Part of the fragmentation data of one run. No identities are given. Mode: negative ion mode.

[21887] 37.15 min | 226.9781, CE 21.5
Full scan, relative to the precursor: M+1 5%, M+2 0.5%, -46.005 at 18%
68.994 : 8; 112.984 : 100

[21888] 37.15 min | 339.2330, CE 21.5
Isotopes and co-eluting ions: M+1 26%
163.112 : 4; 339.233 : 100

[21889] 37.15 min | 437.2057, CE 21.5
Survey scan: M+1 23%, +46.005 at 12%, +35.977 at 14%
68.994 : 9; 112.984 : 100

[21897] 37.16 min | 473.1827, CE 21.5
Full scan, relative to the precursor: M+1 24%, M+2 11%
68.994 : 8; 112.984 : 100

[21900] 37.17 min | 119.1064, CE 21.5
61.987 : 100; 100.925 : 38; 101.922 : 33

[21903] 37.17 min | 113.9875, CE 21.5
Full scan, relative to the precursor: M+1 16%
57.033 : 4; 59.049 : 7; 68.994 : 100; 69.998 : 93
113.988 : 17

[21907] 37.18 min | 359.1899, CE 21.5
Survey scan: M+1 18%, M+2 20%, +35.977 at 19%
112.984 : 49; 213.973 : 26; 221.185 : 26; 222.879 : 23
233.166 : 100; 295.183 : 41; 343.960 : 24; 348.432 : 22
354.255 : 29; 359.189 : 29

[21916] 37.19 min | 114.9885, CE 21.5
68.994 : 100; 69.997 : 4; 71.012 : 8; 97.930 : 7
99.924 : 32; 114.988 : 10

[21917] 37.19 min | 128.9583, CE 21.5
85.028 : 100; 101.023 : 22

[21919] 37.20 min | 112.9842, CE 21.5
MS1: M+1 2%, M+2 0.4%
68.994 : 100; 112.984 : 9

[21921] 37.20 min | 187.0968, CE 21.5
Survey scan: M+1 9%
59.012 : 2; 99.924 : 4; 116.927 : 2; 125.096 : 49
142.897 : 10; 143.898 : 15; 158.892 : 16; 159.893 : 24
169.086 : 2; 187.097 : 100

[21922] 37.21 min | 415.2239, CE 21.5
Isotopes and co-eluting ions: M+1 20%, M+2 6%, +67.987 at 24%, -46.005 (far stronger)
68.977 : 86; 68.981 : 100; 112.984 : 12; 142.038 : 7
152.125 : 7; 155.167 : 8; 213.910 : 9

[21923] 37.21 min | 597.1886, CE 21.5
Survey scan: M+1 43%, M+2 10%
100.932 : 17; 112.984 : 11; 115.919 : 40; 158.974 : 100

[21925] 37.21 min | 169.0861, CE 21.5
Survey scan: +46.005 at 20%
69.978 : 4; 71.029 : 13; 71.049 : 8; 97.064 : 8
125.060 : 7; 125.096 : 100; 169.086 : 44

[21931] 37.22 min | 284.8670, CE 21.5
112.984 : 13; 158.889 : 10; 252.877 : 100

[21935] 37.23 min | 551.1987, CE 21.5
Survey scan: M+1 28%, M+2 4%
68.994 : 10; 112.984 : 100

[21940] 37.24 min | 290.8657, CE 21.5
164.888 : 12; 258.876 : 100

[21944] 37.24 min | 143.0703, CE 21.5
50.968 : 17; 70.047 : 100; 70.051 : 83; 99.044 : 24
109.969 : 18; 113.925 : 22; 143.070 : 29

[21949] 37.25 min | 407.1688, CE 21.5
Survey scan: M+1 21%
68.994 : 9; 112.984 : 100

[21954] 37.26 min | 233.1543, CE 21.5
112.984 : 7; 138.999 : 20; 157.884 : 8; 158.885 : 6
159.065 : 4; 159.893 : 8; 188.942 : 7; 200.939 : 27
201.940 : 31; 233.153 : 100

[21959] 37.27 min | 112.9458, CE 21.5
68.994 : 100

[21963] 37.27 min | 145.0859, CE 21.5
52.992 : 5; 83.049 : 39; 99.080 : 25; 99.924 : 5
100.932 : 37; 101.059 : 48; 115.919 : 100; 145.086 : 37

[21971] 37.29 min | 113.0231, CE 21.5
68.994 : 100

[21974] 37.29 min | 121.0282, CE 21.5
62.024 : 2; 71.100 : 4; 71.104 : 7; 94.028 : 7
121.028 : 100

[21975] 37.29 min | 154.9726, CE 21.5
58.990 : 11; 60.986 : 28; 68.994 : 18; 112.984 : 100

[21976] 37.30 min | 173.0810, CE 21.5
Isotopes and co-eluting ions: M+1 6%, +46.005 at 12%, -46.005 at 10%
59.012 : 7; 76.957 : 5; 78.953 : 6; 111.080 : 67
112.984 : 11; 127.111 : 5; 129.090 : 5; 155.886 : 6
156.894 : 7; 173.081 : 100

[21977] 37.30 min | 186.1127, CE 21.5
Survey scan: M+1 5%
112.984 : 3; 125.096 : 60; 142.094 : 3; 142.897 : 14
158.892 : 23; 169.085 : 3; 186.113 : 100

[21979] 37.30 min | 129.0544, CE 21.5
61.987 : 18; 85.028 : 100; 101.023 : 17; 129.055 : 28

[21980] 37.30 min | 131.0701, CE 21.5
85.028 : 10; 85.064 : 39; 87.044 : 100; 113.925 : 24
131.070 : 66

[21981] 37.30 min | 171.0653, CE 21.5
68.994 : 13; 74.960 : 29; 76.956 : 43; 102.955 : 16
109.065 : 9; 112.984 : 100; 117.008 : 7; 127.075 : 75
127.111 : 8; 171.065 : 54

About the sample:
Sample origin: Solanum lycopersicum
Acquired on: Thermo Q Exactive Plus Orbitrap
Preparation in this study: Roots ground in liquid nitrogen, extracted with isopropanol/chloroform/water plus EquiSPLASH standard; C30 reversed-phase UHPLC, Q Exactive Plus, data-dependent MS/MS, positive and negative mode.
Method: C30 reversed phase, negative mode
Treatment: control (no waterlogging)
Material: roots
Strain: Moneymaker
Extract: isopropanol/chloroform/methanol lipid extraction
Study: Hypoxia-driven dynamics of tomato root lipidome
